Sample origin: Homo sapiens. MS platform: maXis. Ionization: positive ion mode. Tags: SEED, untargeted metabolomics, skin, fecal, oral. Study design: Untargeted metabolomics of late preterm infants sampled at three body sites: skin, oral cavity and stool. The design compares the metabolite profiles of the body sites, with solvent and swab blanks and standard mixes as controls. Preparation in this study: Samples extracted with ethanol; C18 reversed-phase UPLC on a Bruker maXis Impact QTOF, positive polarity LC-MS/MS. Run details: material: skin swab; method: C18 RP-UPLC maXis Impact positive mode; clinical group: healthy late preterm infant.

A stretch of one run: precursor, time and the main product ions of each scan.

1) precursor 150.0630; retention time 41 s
m_z 77.039 | y 20 / m_z 95.051 | y 41 / m_z 105.010 | y 5 / m_z 105.041 | y 100 / m_z 106.036 | y 7

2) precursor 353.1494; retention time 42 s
m_z 112.994 | y 4 / m_z 115.007 | y 10 / m_z 131.001 | y 11 / m_z 133.018 | y 21 / m_z 141.092 | y 7 / m_z 147.030 | y 3 / m_z 149.012 | y 3 / m_z 151.026 | y 24 / m_z 154.077 | y 3 / m_z 157.084 | y 5 / m_z 159.105 | y 3 / m_z 165.044 | y 5 / m_z 169.039 | y 4 / m_z 171.031 | y 5 / m_z 173.048 | y 17 / m_z 189.044 | y 30 / m_z 190.051 | y 3 / m_z 191.060 | y 76 / m_z 192.057 | y 4 / m_z 207.055 | y 34 / m_z 209.070 | y 94 / m_z 210.074 | y 4 / m_z 219.054 | y 92 / m_z 220.058 | y 9 / m_z 221.077 | y 4 / m_z 237.064 | y 100 / m_z 238.069 | y 6 / m_z 307.145 | y 7

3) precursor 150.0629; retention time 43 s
m_z 77.039 | y 15 / m_z 95.050 | y 16 / m_z 104.048 | y 6 / m_z 105.034 | y 100 / m_z 106.039 | y 9 / m_z 106.065 | y 4 / m_z 148.076 | y 6

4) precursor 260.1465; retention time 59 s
m_z 107.086 | y 2 / m_z 109.043 | y 3 / m_z 118.047 | y 17 / m_z 125.097 | y 6 / m_z 127.007 | y 2 / m_z 127.052 | y 14 / m_z 135.059 | y 3 / m_z 143.107 | y 2 / m_z 144.063 | y 14 / m_z 145.018 | y 2 / m_z 147.033 | y 2 / m_z 151.070 | y 6 / m_z 153.067 | y 3 / m_z 155.038 | y 2 / m_z 159.033 | y 2 / m_z 162.081 | y 11 / m_z 163.028 | y 2 / m_z 171.086 | y 100 / m_z 172.085 | y 1 / m_z 173.049 | y 3 / m_z 173.082 | y 2 / m_z 180.091 | y 52 / m_z 181.054 | y 4 / m_z 191.060 | y 3 / m_z 199.065 | y 18 / m_z 217.075 | y 38 / m_z 218.078 | y 2 / m_z 235.087 | y 8

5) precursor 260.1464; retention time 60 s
m_z 107.085 | y 2 / m_z 109.042 | y 4 / m_z 118.047 | y 25 / m_z 125.096 | y 8 / m_z 127.052 | y 15 / m_z 135.057 | y 3 / m_z 141.022 | y 2 / m_z 143.107 | y 4 / m_z 144.063 | y 19 / m_z 145.018 | y 3 / m_z 147.033 | y 3 / m_z 151.069 | y 8 / m_z 153.069 | y 2 / m_z 155.038 | y 3 / m_z 159.034 | y 3 / m_z 162.081 | y 14 / m_z 163.029 | y 2 / m_z 171.086 | y 100 / m_z 172.087 | y 2 / m_z 173.049 | y 6 / m_z 177.044 | y 3 / m_z 180.091 | y 53 / m_z 181.056 | y 4 / m_z 191.059 | y 4 / m_z 199.065 | y 19 / m_z 217.075 | y 45 / m_z 218.079 | y 3 / m_z 235.085 | y 10

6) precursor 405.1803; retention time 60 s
m_z 143.108 | y 2 / m_z 145.017 | y 2 / m_z 149.064 | y 2 / m_z 159.035 | y 3 / m_z 167.070 | y 4 / m_z 171.086 | y 1 / m_z 173.050 | y 2 / m_z 181.055 | y 6 / m_z 182.057 | y 2 / m_z 191.057 | y 3 / m_z 199.064 | y 43 / m_z 200.069 | y 4 / m_z 217.076 | y 100 / m_z 218.075 | y 6 / m_z 219.076 | y 2 / m_z 227.060 | y 9 / m_z 235.049 | y 2 / m_z 235.086 | y 37 / m_z 236.089 | y 2 / m_z 240.092 | y 2 / m_z 245.070 | y 68 / m_z 246.072 | y 6 / m_z 247.062 | y 2 / m_z 263.080 | y 36 / m_z 264.085 | y 5 / m_z 303.084 | y 2 / m_z 341.161 | y 4 / m_z 359.173 | y 3

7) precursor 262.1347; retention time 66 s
m_z 107.087 | y 8 / m_z 109.042 | y 6 / m_z 118.047 | y 17 / m_z 123.045 | y 4 / m_z 125.094 | y 8 / m_z 127.054 | y 14 / m_z 129.023 | y 4 / m_z 143.104 | y 13 / m_z 144.063 | y 21 / m_z 145.069 | y 4 / m_z 147.033 | y 5 / m_z 151.073 | y 7 / m_z 153.072 | y 5 / m_z 159.038 | y 4 / m_z 162.082 | y 17 / m_z 163.008 | y 4 / m_z 171.085 | y 100 / m_z 173.049 | y 6 / m_z 173.082 | y 7 / m_z 177.043 | y 5 / m_z 180.091 | y 50 / m_z 181.054 | y 13 / m_z 191.060 | y 7 / m_z 199.064 | y 28 / m_z 217.076 | y 49 / m_z 218.083 | y 5 / m_z 235.084 | y 10 / m_z 262.136 | y 75

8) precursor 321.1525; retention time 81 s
m_z 197.010 | y 3 / m_z 219.078 | y 2 / m_z 303.143 | y 100 / m_z 304.149 | y 11 / m_z 321.153 | y 35

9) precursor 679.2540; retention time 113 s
m_z 337.106 | y 65 / m_z 338.107 | y 12 / m_z 339.118 | y 5 / m_z 365.076 | y 5 / m_z 365.139 | y 100 / m_z 366.138 | y 23 / m_z 367.149 | y 5 / m_z 467.149 | y 3 / m_z 467.188 | y 5 / m_z 483.148 | y 3

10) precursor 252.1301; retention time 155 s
m_z 81.071 | y 22 / m_z 84.083 | y 17 / m_z 102.093 | y 57 / m_z 107.055 | y 13 / m_z 116.108 | y 100 / m_z 123.117 | y 47 / m_z 128.063 | y 13 / m_z 148.041 | y 14 / m_z 165.092 | y 14 / m_z 192.103 | y 13 / m_z 193.110 | y 13 / m_z 252.130 | y 70

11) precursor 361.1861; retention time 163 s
m_z 105.035 | y 5 / m_z 119.084 | y 1 / m_z 149.061 | y 1 / m_z 163.076 | y 8 / m_z 167.082 | y 1 / m_z 215.023 | y 1 / m_z 227.065 | y 1 / m_z 303.144 | y 100 / m_z 304.149 | y 12 / m_z 305.152 | y 2 / m_z 361.185 | y 42

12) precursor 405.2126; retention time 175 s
m_z 105.033 | y 1 / m_z 149.062 | y 1 / m_z 163.078 | y 2 / m_z 167.072 | y 3 / m_z 181.047 | y 2 / m_z 181.088 | y 2 / m_z 191.109 | y 1 / m_z 201.085 | y 2 / m_z 207.100 | y 2 / m_z 209.113 | y 2 / m_z 211.057 | y 1 / m_z 221.112 | y 2 / m_z 225.103 | y 1 / m_z 250.120 | y 2 / m_z 315.121 | y 2 / m_z 347.110 | y 1 / m_z 347.170 | y 100 / m_z 348.174 | y 18 / m_z 349.179 | y 2 / m_z 405.213 | y 71

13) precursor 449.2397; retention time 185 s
m_z 124.087 | y 4 / m_z 156.014 | y 20 / m_z 207.100 | y 4 / m_z 214.120 | y 4 / m_z 219.105 | y 3 / m_z 233.083 | y 8 / m_z 235.069 | y 3 / m_z 237.111 | y 5 / m_z 239.130 | y 6 / m_z 249.112 | y 3 / m_z 253.107 | y 3 / m_z 258.094 | y 5 / m_z 259.095 | y 4 / m_z 260.105 | y 7 / m_z 261.108 | y 4 / m_z 265.143 | y 7 / m_z 267.157 | y 23 / m_z 278.085 | y 10 / m_z 279.093 | y 4 / m_z 280.097 | y 4 / m_z 281.089 | y 3 / m_z 391.146 | y 4 / m_z 391.197 | y 100 / m_z 392.202 | y 15 / m_z 393.205 | y 4 / m_z 447.145 | y 4 / m_z 447.190 | y 5 / m_z 449.240 | y 84

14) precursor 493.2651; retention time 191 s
m_z 85.030 | y 4 / m_z 103.041 | y 4 / m_z 127.040 | y 8 / m_z 145.051 | y 7 / m_z 151.041 | y 6 / m_z 153.055 | y 11 / m_z 153.129 | y 4 / m_z 154.062 | y 4 / m_z 181.053 | y 3 / m_z 185.082 | y 28 / m_z 209.084 | y 3 / m_z 247.097 | y 9 / m_z 249.080 | y 4 / m_z 249.111 | y 10 / m_z 251.128 | y 17 / m_z 263.124 | y 4 / m_z 265.111 | y 12 / m_z 265.143 | y 26 / m_z 266.145 | y 7 / m_z 267.159 | y 64 / m_z 268.163 | y 9 / m_z 281.139 | y 8 / m_z 283.157 | y 5 / m_z 435.225 | y 62 / m_z 436.227 | y 10 / m_z 437.234 | y 4 / m_z 491.246 | y 4 / m_z 493.266 | y 100

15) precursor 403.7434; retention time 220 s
m_z 89.063 | y 90 / m_z 102.069 | y 28 / m_z 105.036 | y 67 / m_z 133.088 | y 100 / m_z 135.082 | y 27 / m_z 137.060 | y 20 / m_z 145.020 | y 21 / m_z 149.059 | y 35 / m_z 161.068 | y 36 / m_z 163.076 | y 35 / m_z 177.112 | y 43 / m_z 179.002 | y 22 / m_z 192.091 | y 32 / m_z 197.015 | y 40 / m_z 215.025 | y 71 / m_z 218.100 | y 22 / m_z 230.070 | y 24 / m_z 233.078 | y 67 / m_z 267.053 | y 62 / m_z 277.098 | y 40 / m_z 283.028 | y 26 / m_z 284.138 | y 26 / m_z 285.067 | y 60 / m_z 296.106 | y 29 / m_z 365.158 | y 19 / m_z 381.199 | y 45 / m_z 381.703 | y 20 / m_z 389.094 | y 36

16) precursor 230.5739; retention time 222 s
m_z 56.970 | y 2 / m_z 77.041 | y 5 / m_z 95.050 | y 9 / m_z 96.053 | y 1 / m_z 105.036 | y 100 / m_z 106.039 | y 10 / m_z 107.041 | y 1 / m_z 117.003 | y 2 / m_z 119.003 | y 2 / m_z 145.018 | y 2 / m_z 149.062 | y 60 / m_z 150.065 | y 10 / m_z 160.993 | y 10 / m_z 163.031 | y 3 / m_z 179.003 | y 19 / m_z 180.009 | y 2 / m_z 181.040 | y 3 / m_z 197.014 | y 34 / m_z 198.019 | y 3 / m_z 215.025 | y 55 / m_z 216.028 | y 4 / m_z 219.021 | y 1

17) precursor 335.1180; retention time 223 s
m_z 77.041 | y 2 / m_z 95.051 | y 2 / m_z 105.035 | y 68 / m_z 106.038 | y 6 / m_z 119.002 | y 2 / m_z 145.019 | y 8 / m_z 149.061 | y 17 / m_z 150.066 | y 2 / m_z 160.993 | y 8 / m_z 163.030 | y 18 / m_z 179.004 | y 20 / m_z 180.007 | y 2 / m_z 181.040 | y 14 / m_z 197.014 | y 36 / m_z 198.018 | y 3 / m_z 207.057 | y 12 / m_z 215.025 | y 53 / m_z 216.028 | y 4 / m_z 225.067 | y 9 / m_z 230.073 | y 100 / m_z 231.075 | y 4 / m_z 232.071 | y 2 / m_z 233.035 | y 4 / m_z 249.046 | y 7 / m_z 267.057 | y 33 / m_z 268.061 | y 4 / m_z 285.068 | y 47 / m_z 286.070 | y 6

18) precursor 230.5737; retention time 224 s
m_z 56.969 | y 2 / m_z 77.041 | y 6 / m_z 95.051 | y 8 / m_z 96.054 | y 1 / m_z 100.993 | y 2 / m_z 105.035 | y 100 / m_z 106.038 | y 12 / m_z 117.004 | y 1 / m_z 119.003 | y 3 / m_z 137.014 | y 2 / m_z 145.020 | y 2 / m_z 149.061 | y 59 / m_z 150.064 | y 11 / m_z 160.993 | y 12 / m_z 163.029 | y 5 / m_z 179.003 | y 24 / m_z 180.005 | y 2 / m_z 181.041 | y 2 / m_z 197.014 | y 48 / m_z 198.019 | y 4 / m_z 199.016 | y 1 / m_z 201.009 | y 1 / m_z 202.016 | y 1 / m_z 215.025 | y 67 / m_z 216.028 | y 6 / m_z 219.017 | y 1

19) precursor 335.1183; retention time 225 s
m_z 95.051 | y 3 / m_z 105.035 | y 69 / m_z 106.038 | y 6 / m_z 119.002 | y 2 / m_z 145.019 | y 8 / m_z 149.061 | y 16 / m_z 150.063 | y 2 / m_z 160.993 | y 9 / m_z 163.029 | y 19 / m_z 179.004 | y 18 / m_z 180.006 | y 2 / m_z 181.040 | y 14 / m_z 197.014 | y 38 / m_z 198.017 | y 3 / m_z 207.056 | y 13 / m_z 215.025 | y 57 / m_z 216.028 | y 5 / m_z 225.067 | y 10 / m_z 230.072 | y 100 / m_z 231.075 | y 3 / m_z 232.069 | y 2 / m_z 233.035 | y 3 / m_z 241.041 | y 1 / m_z 249.047 | y 6 / m_z 267.057 | y 30 / m_z 268.060 | y 3 / m_z 285.067 | y 52 / m_z 286.071 | y 6

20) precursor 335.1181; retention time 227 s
m_z 95.050 | y 2 / m_z 105.035 | y 73 / m_z 106.038 | y 6 / m_z 119.003 | y 2 / m_z 145.019 | y 9 / m_z 149.061 | y 20 / m_z 150.065 | y 3 / m_z 160.993 | y 8 / m_z 163.030 | y 17 / m_z 179.004 | y 20 / m_z 180.007 | y 2 / m_z 181.041 | y 12 / m_z 197.014 | y 35 / m_z 198.018 | y 3 / m_z 207.057 | y 15 / m_z 215.025 | y 57 / m_z 216.028 | y 5 / m_z 225.066 | y 9 / m_z 230.072 | y 100 / m_z 231.073 | y 4 / m_z 232.069 | y 2 / m_z 233.036 | y 4 / m_z 241.041 | y 2 / m_z 249.045 | y 6 / m_z 267.056 | y 32 / m_z 268.060 | y 4 / m_z 285.067 | y 51 / m_z 286.070 | y 6

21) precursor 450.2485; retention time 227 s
m_z 89.062 | y 6 / m_z 105.036 | y 8 / m_z 133.087 | y 9 / m_z 144.080 | y 4 / m_z 149.062 | y 14 / m_z 150.066 | y 2 / m_z 166.092 | y 3 / m_z 177.114 | y 9 / m_z 207.148 | y 2 / m_z 211.100 | y 3 / m_z 215.025 | y 3 / m_z 218.100 | y 2 / m_z 230.072 | y 13 / m_z 233.079 | y 7 / m_z 233.114 | y 2 / m_z 239.122 | y 2 / m_z 240.121 | y 2 / m_z 251.083 | y 2 / m_z 267.056 | y 3 / m_z 277.097 | y 2 / m_z 285.068 | y 5 / m_z 425.230 | y 4 / m_z 425.728 | y 2 / m_z 433.222 | y 2 / m_z 447.240 | y 22 / m_z 447.742 | y 13 / m_z 448.244 | y 5 / m_z 450.249 | y 100

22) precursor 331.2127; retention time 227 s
m_z 95.051 | y 1 / m_z 105.035 | y 32 / m_z 106.038 | y 1 / m_z 125.098 | y 1 / m_z 133.102 | y 1 / m_z 145.018 | y 2 / m_z 149.061 | y 32 / m_z 149.095 | y 1 / m_z 150.065 | y 3 / m_z 160.992 | y 4 / m_z 163.030 | y 7 / m_z 177.050 | y 1 / m_z 179.003 | y 7 / m_z 181.040 | y 5 / m_z 197.014 | y 15 / m_z 207.055 | y 5 / m_z 215.024 | y 26 / m_z 216.030 | y 2 / m_z 225.068 | y 2 / m_z 226.104 | y 1 / m_z 230.072 | y 29 / m_z 233.033 | y 1 / m_z 249.045 | y 2 / m_z 267.057 | y 12 / m_z 268.061 | y 1 / m_z 285.067 | y 18 / m_z 329.199 | y 8 / m_z 331.214 | y 100

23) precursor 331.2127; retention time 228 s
m_z 95.051 | y 2 / m_z 105.035 | y 25 / m_z 106.037 | y 1 / m_z 111.083 | y 1 / m_z 125.060 | y 1 / m_z 135.121 | y 1 / m_z 145.021 | y 2 / m_z 149.061 | y 36 / m_z 149.096 | y 2 / m_z 150.065 | y 4 / m_z 151.079 | y 1 / m_z 153.094 | y 1 / m_z 160.993 | y 2 / m_z 163.030 | y 4 / m_z 163.075 | y 1 / m_z 179.006 | y 4 / m_z 181.041 | y 2 / m_z 191.112 | y 1 / m_z 197.015 | y 9 / m_z 207.055 | y 1 / m_z 215.025 | y 14 / m_z 230.071 | y 11 / m_z 233.036 | y 1 / m_z 267.057 | y 6 / m_z 275.129 | y 1 / m_z 285.067 | y 7 / m_z 329.195 | y 10 / m_z 331.213 | y 100

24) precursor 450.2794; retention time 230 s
m_z 58.046 | y 13 / m_z 73.031 | y 15 / m_z 80.057 | y 15 / m_z 87.047 | y 14 / m_z 89.061 | y 100 / m_z 102.069 | y 29 / m_z 105.035 | y 14 / m_z 124.082 | y 20 / m_z 133.087 | y 71 / m_z 146.096 | y 12 / m_z 149.063 | y 13 / m_z 177.111 | y 22 / m_z 181.052 | y 7 / m_z 184.073 | y 9 / m_z 197.015 | y 13 / m_z 215.023 | y 12 / m_z 233.078 | y 22 / m_z 239.125 | y 10 / m_z 249.146 | y 9 / m_z 251.164 | y 7 / m_z 257.073 | y 15 / m_z 267.056 | y 10 / m_z 275.083 | y 27 / m_z 285.064 | y 9 / m_z 433.224 | y 8 / m_z 447.237 | y 12 / m_z 447.744 | y 8 / m_z 448.244 | y 9

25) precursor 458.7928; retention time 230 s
m_z 89.062 | y 18 / m_z 102.069 | y 7 / m_z 105.036 | y 3 / m_z 124.082 | y 6 / m_z 131.069 | y 2 / m_z 133.087 | y 27 / m_z 144.074 | y 3 / m_z 149.061 | y 4 / m_z 155.108 | y 2 / m_z 177.112 | y 8 / m_z 179.108 | y 2 / m_z 215.025 | y 2 / m_z 221.142 | y 3 / m_z 223.066 | y 2 / m_z 233.081 | y 100 / m_z 234.084 | y 13 / m_z 235.085 | y 3 / m_z 247.065 | y 4 / m_z 247.135 | y 3 / m_z 249.149 | y 30 / m_z 250.152 | y 5 / m_z 251.163 | y 35 / m_z 252.167 | y 6 / m_z 263.087 | y 2 / m_z 285.069 | y 4 / m_z 427.218 | y 3 / m_z 456.241 | y 3 / m_z 457.236 | y 4

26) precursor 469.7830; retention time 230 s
m_z 80.055 | y 6 / m_z 89.061 | y 60 / m_z 105.035 | y 6 / m_z 124.082 | y 19 / m_z 131.087 | y 10 / m_z 133.088 | y 100 / m_z 144.078 | y 18 / m_z 149.063 | y 12 / m_z 151.039 | y 7 / m_z 155.101 | y 13 / m_z 177.114 | y 32 / m_z 181.045 | y 7 / m_z 215.027 | y 8 / m_z 221.141 | y 13 / m_z 233.079 | y 22 / m_z 240.116 | y 12 / m_z 251.086 | y 11 / m_z 261.112 | y 21 / m_z 263.129 | y 11 / m_z 267.151 | y 6 / m_z 275.081 | y 6 / m_z 277.098 | y 8 / m_z 285.056 | y 6 / m_z 447.232 | y 8 / m_z 449.252 | y 8 / m_z 451.282 | y 6 / m_z 467.265 | y 53 / m_z 468.268 | y 19

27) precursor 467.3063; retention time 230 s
m_z 87.046 | y 13 / m_z 89.062 | y 50 / m_z 102.069 | y 22 / m_z 103.040 | y 13 / m_z 105.036 | y 18 / m_z 124.083 | y 27 / m_z 131.074 | y 10 / m_z 133.088 | y 100 / m_z 144.079 | y 21 / m_z 149.061 | y 21 / m_z 151.040 | y 11 / m_z 165.093 | y 10 / m_z 177.114 | y 67 / m_z 197.015 | y 11 / m_z 215.024 | y 13 / m_z 233.077 | y 17 / m_z 247.093 | y 11 / m_z 249.148 | y 11 / m_z 251.078 | y 11 / m_z 261.109 | y 12 / m_z 267.057 | y 16 / m_z 267.162 | y 15 / m_z 283.029 | y 13 / m_z 285.069 | y 12 / m_z 447.239 | y 18 / m_z 447.738 | y 12 / m_z 451.267 | y 10 / m_z 465.252 | y 56

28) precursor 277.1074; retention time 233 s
m_z 95.050 | y 2 / m_z 105.037 | y 5 / m_z 107.085 | y 2 / m_z 117.072 | y 2 / m_z 119.084 | y 3 / m_z 120.082 | y 4 / m_z 121.104 | y 2 / m_z 123.075 | y 2 / m_z 125.064 | y 1 / m_z 133.104 | y 2 / m_z 135.119 | y 2 / m_z 137.097 | y 2 / m_z 138.102 | y 2 / m_z 147.082 | y 1 / m_z 149.062 | y 2 / m_z 157.099 | y 2 / m_z 159.118 | y 2 / m_z 177.120 | y 2 / m_z 185.081 | y 1 / m_z 211.079 | y 4 / m_z 214.161 | y 2 / m_z 215.024 | y 2 / m_z 225.100 | y 2 / m_z 231.147 | y 1 / m_z 232.171 | y 10 / m_z 233.175 | y 2 / m_z 275.163 | y 2 / m_z 277.107 | y 100

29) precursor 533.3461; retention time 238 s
m_z 80.055 | y 6 / m_z 89.062 | y 62 / m_z 102.069 | y 15 / m_z 103.041 | y 8 / m_z 124.082 | y 18 / m_z 133.087 | y 100 / m_z 144.078 | y 41 / m_z 146.096 | y 7 / m_z 149.060 | y 6 / m_z 155.103 | y 13 / m_z 166.091 | y 21 / m_z 177.115 | y 48 / m_z 188.105 | y 15 / m_z 221.140 | y 15 / m_z 233.079 | y 9 / m_z 265.110 | y 7 / m_z 267.160 | y 9 / m_z 277.106 | y 35 / m_z 305.140 | y 7 / m_z 321.169 | y 15 / m_z 322.173 | y 8 / m_z 323.147 | y 6 / m_z 323.185 | y 7 / m_z 325.129 | y 43 / m_z 325.163 | y 14 / m_z 326.128 | y 8 / m_z 513.281 | y 7 / m_z 531.272 | y 7

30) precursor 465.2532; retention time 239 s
m_z 123.081 | y 2 / m_z 147.084 | y 2 / m_z 149.058 | y 6 / m_z 151.075 | y 2 / m_z 167.073 | y 2 / m_z 197.015 | y 2 / m_z 207.103 | y 3 / m_z 215.024 | y 2 / m_z 225.110 | y 2 / m_z 233.084 | y 3 / m_z 234.083 | y 2 / m_z 237.114 | y 3 / m_z 249.152 | y 5 / m_z 253.107 | y 2 / m_z 253.144 | y 2 / m_z 259.088 | y 4 / m_z 261.103 | y 2 / m_z 265.107 | y 2 / m_z 265.144 | y 2 / m_z 267.161 | y 4 / m_z 277.102 | y 3 / m_z 283.029 | y 4 / m_z 285.056 | y 2 / m_z 351.185 | y 2 / m_z 449.253 | y 2 / m_z 463.244 | y 8 / m_z 463.273 | y 10 / m_z 465.255 | y 100
